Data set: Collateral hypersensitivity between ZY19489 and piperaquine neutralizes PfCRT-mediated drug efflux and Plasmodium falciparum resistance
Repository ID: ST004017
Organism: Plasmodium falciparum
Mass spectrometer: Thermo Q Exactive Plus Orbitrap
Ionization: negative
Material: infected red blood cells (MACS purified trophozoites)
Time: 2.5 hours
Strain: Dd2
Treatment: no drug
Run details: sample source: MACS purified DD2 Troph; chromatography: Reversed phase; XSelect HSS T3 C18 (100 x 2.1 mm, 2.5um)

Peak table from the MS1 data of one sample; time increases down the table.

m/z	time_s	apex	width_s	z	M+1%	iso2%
404.054	522	1.2e5	8	-	-	-
160.061	522	7.4e4	8	-	-	-
328.059	522	3.6e5	8	1	10	4
613.161	522	1.9e5	6	1	19	-
143.108	523	9.9e4	164	-	-	-
119.035	526	1.8e5	4	-	-	-
171.006	530	7.9e4	13	-	-	-
96.970	531	5.5e5	4	-	-	-
159.066	532	1.3e5	88	-	-	-
119.035	533	1.7e5	12	-	-	-
197.022	533	1.1e5	72	-	-	-
260.187	533	7.0e4	370	-	-	-
150.023	533	1.0e5	69	-	-	-
259.022	536	7.0e4	15	-	-	-
151.020	537	1.3e5	69	-	-	-
99.045	537	1.1e5	94	-	-	-
204.124	537	7.0e4	10	-	-	-
196.026	538	1.1e5	72	-	-	-
150.056	538	7.2e4	87	-	-	-
119.035	541	1.4e5	3	-	-	-
155.002	541	1.2e5	101	-	-	-
127.001	542	3.1e5	69	-	-	-
223.020	544	1.4e5	71	-	-	-
119.035	544	1.4e5	5	-	-	-
141.092	545	4.5e5	193	-	-	-
219.087	545	2.9e5	55	-	-	-
142.020	545	1.4e5	87	-	-	-
104.021	545	7.6e4	54	-	-	-
112.986	545	7.0e4	87	-	-	-
100.934	547	8.7e4	87	-	-	-
130.051	549	8.8e4	8	-	-	-
177.021	551	9.9e4	70	-	-	-
105.017	552	1.5e5	56	-	-	-
119.035	553	1.3e5	24	-	-	-
212.166	553	2.4e5	340	-	-	-
184.002	554	2.1e5	16	-	-	-
171.139	554	1.2e5	332	-	-	-
143.991	562	3.1e5	9	-	-	-
161.914	562	9.8e4	8	-	-	-
124.984	563	6.4e5	7	-	-	-
225.927	563	8.4e4	6	-	-	-
159.965	563	7.8e4	8	-	-	-
243.899	564	1.5e5	9	-	-	-
100.040	569	2.5e5	71	-	-	-
204.124	569	7.1e4	56	-	-	-
322.187	569	7.7e4	189	-	-	-
133.031	569	6.8e4	6	-	-	-
140.108	570	1.1e5	169	-	-	-
280.177	570	1.1e5	154	1	15	-
155.011	570	1.0e5	17	-	-	-
151.020	570	8.7e4	21	-	-	-
322.045	579	3.4e5	13	1	11	-
259.023	591	1.0e5	19	1	8	-
218.140	595	5.6e5	23	-	-	-
214.182	598	4.1e5	19	-	-	-
326.234	598	1.2e5	339	-	-	-
662.604	601	5.4e5	7	1	11	-
993.658	601	2.3e5	7	2	78	-
218.140	602	5.4e5	5	-	-	-
540.054	602	5.0e5	8	1	15	4
214.181	602	4.3e5	4	-	-	-
694.129	602	3.0e5	8	1	21	5
744.106	602	1.2e5	12	1	28	-
308.208	602	1.1e5	147	1	17	-
692.114	602	1.0e5	8	1	26	-
214.181	605	4.9e5	3	-	-	-
218.140	608	5.2e5	3	-	-	-
214.182	617	6.2e5	13	-	-	-
218.140	617	5.8e5	11	-	-	-
168.991	617	1.2e5	17	-	-	-
145.051	633	1.6e5	9	1	7	-
306.193	637	7.7e4	319	-	-	-
218.140	641	6.1e5	35	-	-	-
160.936	641	1.7e5	165	-	-	-
306.050	647	9.7e4	9	1	12	-
245.114	653	6.9e4	13	-	-	-
133.051	657	8.2e4	27	-	-	-
219.088	661	1.5e5	92	-	-	-
219.088	670	1.7e5	5	-	-	-
313.081	671	7.5e4	9	-	-	-
218.104	672	8.5e4	59	-	-	-
147.066	678	1.8e5	7	1	7	-
259.130	688	9.9e4	7	-	-	-
369.022	690	2.3e5	6	1	11	-
695.088	690	1.1e5	5	1	27	-
116.035	695	2.0e5	26	-	-	-
337.045	695	6.9e4	5	-	-	-
157.087	697	5.7e5	116	-	-	-
172.098	704	5.2e5	33	-	-	-
226.145	705	5.3e5	233	-	-	-
171.067	705	3.9e5	11	1	9	-
195.033	706	4.7e5	7	1	6	5
172.098	709	6.6e5	7	-	-	-
205.072	709	7.6e4	44	-	-	-
174.899	710	9.5e4	6	-	-	-
339.040	711	3.2e5	7	1	9	4
172.901	711	1.1e5	5	-	-	-
635.124	711	7.8e4	5	-	-	-
177.077	714	3.0e5	64	-	-	-
158.025	714	2.5e5	4	1	4	-
155.011	714	1.1e5	55	-	-	-
205.072	715	9.1e4	6	-	-	-
423.153	715	7.1e4	6	-	-	-
133.009	716	7.7e4	68	-	-	-
154.015	717	8.9e4	56	-	-	-
153.016	719	4.5e5	134	-	-	-
152.019	719	3.2e5	132	-	-	-
151.023	719	1.1e5	150	-	-	-
259.023	721	1.7e5	13	-	-	-
428.059	721	6.8e4	7	-	-	-
217.089	723	7.0e4	26	-	-	-
219.088	725	5.3e5	70	-	-	-
248.033	725	2.3e5	6	1	8	-
382.174	725	1.0e5	6	1	18	-
540.207	725	9.0e4	7	1	21	-
116.035	725	3.3e5	28	1	5	-
205.072	726	9.9e4	11	-	-	-
262.130	726	7.1e4	35	-	-	-
218.104	729	2.6e5	11	1	10	-
209.059	730	1.4e5	39	-	-	-
344.245	730	1.1e5	370	1	20	-
122.025	731	7.4e4	7	-	-	-
210.150	734	2.7e5	187	1	14	-
483.185	735	5.9e5	6	1	19	3
199.023	737	1.2e5	6	-	-	-
344.281	737	9.4e4	8	1	23	-
127.001	740	2.1e5	196	-	-	-
332.147	740	1.6e5	6	1	15	-
223.020	740	1.2e5	192	-	-	-
202.988	741	2.6e5	24	-	-	-
299.006	741	1.2e5	20	-	-	-
204.124	741	6.9e4	57	-	-	-
205.072	742	1.0e5	18	-	-	-
111.045	742	1.2e5	6	-	-	-
155.035	743	2.9e5	6	1	8	-
232.119	745	5.7e5	164	-	-	-
151.040	746	1.0e5	6	-	-	-
488.237	747	1.2e5	7	1	20	-
205.072	748	1.0e5	46	-	-	-
246.135	748	9.3e4	132	-	-	-
245.035	749	1.7e5	40	-	-	-
394.124	755	1.4e5	7	1	14	-
183.028	760	9.3e4	29	-	-	-
354.129	761	1.3e5	7	1	12	-
152.072	763	1.1e5	7	-	-	-
246.171	766	2.3e5	230	-	-	-
142.051	766	1.1e5	21	-	-	-
207.049	766	1.0e5	29	-	-	-
195.027	766	1.5e5	60	-	-	-
115.004	770	1.6e5	12	-	-	-
183.066	770	7.3e4	7	-	-	-
245.114	771	2.9e5	7	1	10	-
200.166	771	1.5e5	46	-	-	-
474.237	771	1.4e5	7	1	23	-
151.020	772	1.9e5	60	-	-	-
169.048	774	4.5e5	48	-	-	-
168.067	774	3.5e5	62	-	-	-
247.057	774	3.3e5	7	1	9	-
161.082	777	1.7e5	9	1	8	-
150.024	777	1.4e5	60	-	-	-
147.047	777	6.7e4	65	-	-	-
194.031	777	1.5e5	60	-	-	-
318.095	778	9.7e4	6	-	-	-
179.015	778	8.3e4	36	-	-	-
304.079	779	8.5e4	12	-	-	-
131.014	779	7.7e4	60	-	-	-
275.089	779	6.9e5	6	1	11	-
297.071	779	7.0e4	6	-	-	-
159.030	782	2.7e5	10	1	6	-
182.046	782	1.9e5	5	1	8	-
239.034	782	8.1e4	59	-	-	-
131.035	784	2.6e5	10	1	6	-
152.072	787	6.7e4	8	-	-	-
261.073	787	5.5e5	6	1	11	-
243.062	787	1.1e5	7	-	-	-
229.047	788	1.9e5	6	1	9	-
269.039	788	1.3e5	6	-	-	-
175.036	790	4.9e5	3	1	6	-
218.103	790	8.5e4	3	-	-	-
221.023	790	1.3e5	60	-	-	-
346.126	791	4.4e5	6	1	14	-
132.030	791	2.1e5	6	-	-	-
197.023	794	1.8e5	62	-	-	-
220.027	794	1.7e5	58	-	-	-
238.038	794	1.0e5	59	-	-	-
179.015	794	9.0e4	20	-	-	-
174.114	794	7.3e4	249	-	-	-
196.026	794	1.7e5	62	-	-	-
189.077	794	1.3e5	15	-	-	-
218.031	794	1.1e5	58	-	-	-
234.135	794	9.6e4	83	-	-	-
218.104	794	9.1e4	5	-	-	-
219.028	794	8.8e4	59	-	-	-
262.038	794	8.6e4	40	-	-	-
187.061	794	8.1e4	14	-	-	-
504.211	795	1.3e5	6	1	24	-
219.031	795	8.0e4	58	-	-	-
385.017	797	9.4e4	6	-	-	-
360.142	797	1.1e5	6	1	17	-
258.208	799	1.1e5	23	-	-	-
202.109	799	1.0e5	23	-	-	-
147.066	799	9.4e4	19	-	-	-
290.035	801	1.6e5	7	-	-	-
411.128	802	1.1e5	6	1	19	-
291.032	802	1.5e5	6	-	-	-
215.018	802	9.1e4	5	1	20	80
159.011	803	6.2e5	8	1	5	59
249.020	803	5.5e5	6	1	4	6
275.022	803	4.9e5	4	1	7	-
248.024	803	4.0e5	6	-	-	-
245.032	803	2.0e5	7	-	-	-
223.024	803	1.7e5	7	-	-	-
158.014	803	1.6e5	8	-	-	-
181.013	803	1.4e5	6	-	-	-
274.026	803	1.4e5	4	-	-	-
235.027	803	6.9e4	6	-	-	-
160.010	804	9.5e4	7	-	-	-
222.028	804	7.8e4	6	-	-	-
203.018	804	3.4e5	9	1	5	16
303.229	804	6.8e4	21	-	-	-
202.021	805	1.7e5	9	-	-	-
289.038	805	1.1e5	7	-	-	-
263.036	806	9.0e4	4	-	-	-
261.040	806	3.2e5	6	-	-	-
260.044	806	2.3e5	7	1	6	-
129.019	806	1.7e5	6	-	-	-
928.213	806	8.0e4	7	2	93	-
611.125	806	7.3e4	5	1	28	-
228.197	807	3.1e5	30	-	-	-
173.026	807	1.8e5	6	-	-	-
217.033	807	6.9e4	4	-	-	-
917.222	807	4.2e5	5	2	68	-
634.131	808	1.2e5	10	1	17	-
306.077	808	1.1e5	7	-	-	-
302.100	808	9.6e4	5	-	-	-
112.041	809	2.1e5	13	-	-	-
306.067	809	1.5e5	6	2	28	-
633.127	810	5.6e5	10	-	-	-
218.065	810	1.3e5	11	-	-	-
145.051	810	4.9e5	7	1	7	-
554.124	812	5.9e5	6	1	18	7
117.056	812	3.0e5	24	1	6	-
338.067	813	4.8e5	6	1	9	4
131.035	813	3.9e5	7	1	6	-
174.041	814	1.2e5	5	-	-	-
145.087	815	5.6e5	35	1	8	-
154.087	815	2.9e5	27	1	10	-
171.066	815	2.0e5	11	1	9	-
378.098	815	9.2e4	6	-	-	-
223.020	815	7.2e4	25	-	-	-
354.062	815	3.1e5	6	1	11	-
275.089	816	4.1e5	6	1	12	-
174.957	817	4.8e5	19	-	-	-
259.130	817	3.2e5	6	1	11	-
417.200	817	2.2e5	6	1	18	-
179.015	817	7.5e4	4	-	-	-
231.062	817	2.6e5	6	1	13	-
245.078	817	1.4e5	6	-	-	-
474.185	817	1.2e5	6	1	19	-
188.057	819	3.9e5	6	1	8	-
179.015	819	8.1e4	6	-	-	-
217.003	820	6.9e5	17	-	-	-
112.986	820	3.4e5	9	-	-	-
194.031	820	1.4e5	12	-	-	-
195.027	820	1.3e5	12	-	-	-
188.093	820	1.2e5	11	-	-	-
219.028	820	1.1e5	15	-	-	-
262.038	820	1.1e5	13	-	-	-
238.038	820	9.1e4	12	-	-	-
239.034	820	7.5e4	13	-	-	-
219.087	821	2.3e5	33	-	-	-
242.213	822	8.8e4	20	1	17	-
364.083	824	9.9e4	6	1	14	-
161.046	824	4.1e5	13	1	7	-
261.020	826	4.0e5	4	1	5	-
260.024	826	2.9e5	4	-	-	-
166.996	826	2.8e5	6	-	-	-
376.137	826	2.4e5	6	1	15	-
373.173	826	1.7e5	5	1	14	-
211.023	826	1.1e5	5	-	-	-
293.047	826	1.1e5	5	-	-	-
292.050	826	8.6e4	4	-	-	-
313.018	826	1.8e5	4	1	9	-
259.025	826	1.2e5	6	-	-	-
258.028	826	9.4e4	6	-	-	-
218.067	826	8.6e4	5	-	-	-
197.082	826	7.8e4	10	-	-	-
190.055	826	7.6e4	6	-	-	-
153.056	826	7.6e4	28	-	-	-
242.982	826	7.5e4	5	-	-	-
189.021	826	7.4e4	6	-	-	-
193.097	826	7.2e4	9	-	-	-
219.124	827	8.0e4	43	-	-	-
443.125	829	1.4e5	6	1	19	-
219.085	829	7.7e4	11	-	-	-
305.103	829	6.9e4	9	-	-	-
161.082	830	6.4e5	11	1	8	-
202.988	830	1.3e5	26	-	-	-
130.051	831	2.9e5	10	1	7	-
221.023	832	1.3e5	13	-	-	-
219.028	832	1.1e5	14	-	-	-
473.135	832	8.2e4	6	-	-	-
218.031	833	1.4e5	14	-	-	-
263.035	833	7.0e4	12	-	-	-
196.026	834	1.7e5	16	-	-	-
219.030	834	8.1e4	13	-	-	-
587.030	836	2.7e5	6	1	14	-
155.011	836	6.8e4	34	-	-	-
402.011	837	3.9e5	6	1	11	-
232.156	837	3.9e5	25	-	-	-
151.020	837	1.8e5	16	-	-	-
197.023	837	1.7e5	14	-	-	-
220.027	837	1.7e5	13	-	-	-
443.125	837	1.4e5	6	1	20	-
150.024	837	1.4e5	14	-	-	-
195.027	837	1.4e5	13	-	-	-
160.936	837	1.4e5	12	-	-	-
194.030	837	1.4e5	13	-	-	-
262.038	837	1.1e5	12	-	-	-
238.038	837	1.1e5	12	-	-	-
151.023	837	9.7e4	31	-	-	-
242.176	837	9.1e4	16	-	-	-
179.015	837	8.9e4	7	-	-	-
239.034	837	8.5e4	13	-	-	-
131.014	837	8.5e4	14	-	-	-
217.035	837	7.7e4	13	-	-	-
178.018	837	7.5e4	5	-	-	-
261.042	837	7.2e4	13	-	-	-
133.009	837	7.2e4	14	-	-	-
628.057	838	1.6e5	5	1	18	-
382.101	839	3.6e5	5	1	15	-
265.083	839	1.9e5	5	1	14	-
153.016	841	3.8e5	14	-	-	-
152.019	841	2.9e5	14	-	-	-
357.156	841	1.3e5	7	-	-	-
273.002	841	1.1e5	4	-	-	-
186.077	841	1.1e5	7	-	-	-
147.030	841	4.9e5	6	1	7	-
297.135	841	2.0e5	5	1	16	-
782.040	841	1.8e5	5	1	22	-
130.944	841	1.4e5	40	-	-	-
741.013	841	8.3e4	10	-	-	-
450.982	841	7.7e4	5	-	-	-
199.007	841	7.0e4	8	-	-	-
159.030	841	6.8e4	8	-	-	-
558.065	841	6.7e4	4	-	-	-
417.163	842	1.8e5	5	1	25	-
246.956	842	9.0e4	6	-	-	-
177.040	842	1.9e5	5	-	-	-
115.004	842	1.5e5	5	-	-	-
189.041	842	1.3e5	5	-	-	-
305.069	842	1.1e5	6	-	-	-
273.073	842	1.0e5	4	-	-	-
350.966	842	7.9e4	2	-	-	-
268.132	842	7.5e4	6	-	-	-
259.057	842	6.7e4	4	-	-	-
399.010	842	6.7e4	5	-	-	-
274.882	843	2.9e5	9	-	-	-
270.171	843	2.6e5	7	-	-	-
593.127	843	1.1e5	6	-	-	-
224.024	843	1.1e5	5	-	-	-
117.019	843	8.3e4	9	-	-	-
209.059	843	7.1e4	8	-	-	-
548.867	844	4.2e5	16	-	-	-
290.968	844	2.1e5	6	-	-	-
724.832	844	1.8e5	15	-	-	-
202.949	844	1.5e5	9	-	-	-
209.013	844	1.3e5	6	-	-	-
191.056	844	1.3e5	7	-	-	-
713.840	844	1.1e5	9	-	-	-
466.932	844	1.0e5	5	-	-	-
801.823	844	8.6e4	8	-	-	-
214.969	844	4.7e5	8	-	-	-
790.832	844	4.4e5	6	1	14	-
357.910	844	3.9e5	7	-	-	-
690.918	844	3.9e5	7	1	10	-
254.104	844	2.9e5	7	1	16	-
827.376	844	2.4e5	6	-	-	-
368.936	844	2.1e5	7	-	-	-
710.835	844	2.0e5	9	-	-	-
210.041	844	1.8e5	5	-	-	-
168.981	844	1.4e5	6	-	-	-
388.868	844	1.2e5	18	-	-	-
213.972	844	1.2e5	8	-	-	-
285.019	844	1.1e5	5	-	-	-
740.796	844	7.5e4	8	-	-	-
795.845	844	7.4e4	5	-	-	-
174.961	845	6.3e5	10	1	5	-
127.576	845	3.8e5	9	-	-	-
174.934	845	1.2e5	3	-	-	-
174.927	845	1.2e5	3	-	-	-
174.948	845	1.2e5	9	-	-	-
174.964	845	1.1e5	7	-	-	-
174.985	845	1.1e5	3	-	-	-
802.810	845	9.8e4	3	-	-	-
866.882	845	9.1e4	6	-	-	-
542.857	845	8.9e4	5	-	-	-
384.903	845	8.4e4	6	-	-	-
209.986	845	4.2e5	6	-	-	-
614.867	845	4.0e5	6	-	-	-
